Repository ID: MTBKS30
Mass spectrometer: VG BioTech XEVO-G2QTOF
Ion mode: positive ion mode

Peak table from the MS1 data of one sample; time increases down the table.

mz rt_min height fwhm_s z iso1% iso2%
182.987 13.55 1.0e3 1 - - -
163.938 13.57 5.2e2 1 - - -
163.941 13.59 5.9e2 2 - - -
159.971 13.59 6.0e2 1 - - -
142.963 13.60 5.1e2 2 - - -
143.959 13.61 6.2e2 5 - - -
159.971 13.62 6.7e2 1 - - -
163.936 13.63 5.2e2 1 - - -
145.929 13.64 5.3e2 1 - - -
142.960 13.65 5.5e2 3 - - -
184.985 13.65 5.1e2 4 - - -
182.989 13.66 6.5e2 1 - - -
139.961 13.66 5.6e2 1 - - -
107.951 13.66 5.1e2 1 - - -
145.926 13.67 5.8e2 1 - - -
142.959 13.67 5.1e2 4 - - -
182.979 13.68 5.5e2 1 1 18 -
142.963 13.70 5.1e2 1 - - -
139.963 13.73 5.7e2 7 - - -
182.985 13.73 1.0e3 9 1 15 41
159.971 13.73 6.0e2 1 - - -
159.968 13.75 9.5e2 13 - - -
117.934 13.76 6.3e2 3 - - -
142.960 13.78 5.6e2 4 - - -
186.956 13.82 9.6e2 3 1 17 -
117.934 13.82 5.4e2 2 - - -
182.985 13.83 8.2e2 11 1 12 -
146.937 13.84 5.4e2 5 - - -
97.969 13.89 5.2e2 1 - - -
163.940 13.89 7.4e2 12 - - -
136.953 13.90 5.8e2 3 - - -
118.942 13.91 1.7e3 33 - - -
136.953 13.98 5.4e2 2 - - -
163.938 14.00 6.4e2 1 - - -
146.938 14.01 6.2e2 3 - - -
186.957 14.06 8.1e2 3 - - -
143.958 14.06 5.0e2 5 - - -
130.964 14.09 8.8e2 1 - - -
182.984 14.10 7.1e2 4 - - -
163.940 14.15 8.0e2 9 - - -
107.951 14.18 5.1e2 1 - - -
182.983 14.19 6.3e2 1 - - -
145.929 14.21 4.9e2 2 - - -
182.985 14.25 7.9e2 2 - - -
186.956 14.26 1.1e3 10 - - -
159.965 14.27 5.3e2 2 - - -
163.940 14.28 8.9e2 14 - - -
159.969 14.29 6.2e2 2 - - -
118.942 14.30 9.2e2 3 - - -
182.983 14.32 5.1e2 1 - - -
117.935 14.33 5.3e2 6 - - -
159.968 14.34 7.1e2 1 - - -
135.949 14.36 9.2e2 1 - - -
182.985 14.38 6.4e2 1 - - -
159.968 14.39 5.4e2 1 - - -
118.942 14.41 8.5e2 20 - - -
159.969 14.43 6.5e2 6 - - -
145.930 14.44 5.3e2 2 - - -
182.985 14.45 5.2e2 4 - - -
128.947 14.46 6.7e2 1 - - -
163.943 14.47 5.8e2 1 - - -
117.933 14.49 5.1e2 2 - - -
159.965 14.51 5.4e2 1 - - -
163.939 14.51 8.4e2 2 - - -
159.967 14.66 5.9e2 3 - - -
117.935 14.67 5.0e2 3 - - -
182.985 14.68 5.8e2 5 - - -
163.940 14.68 7.9e2 9 1 13 -
186.952 14.72 6.3e2 1 - - -
159.967 14.84 5.8e2 7 - - -
117.935 14.92 5.1e2 1 - - -
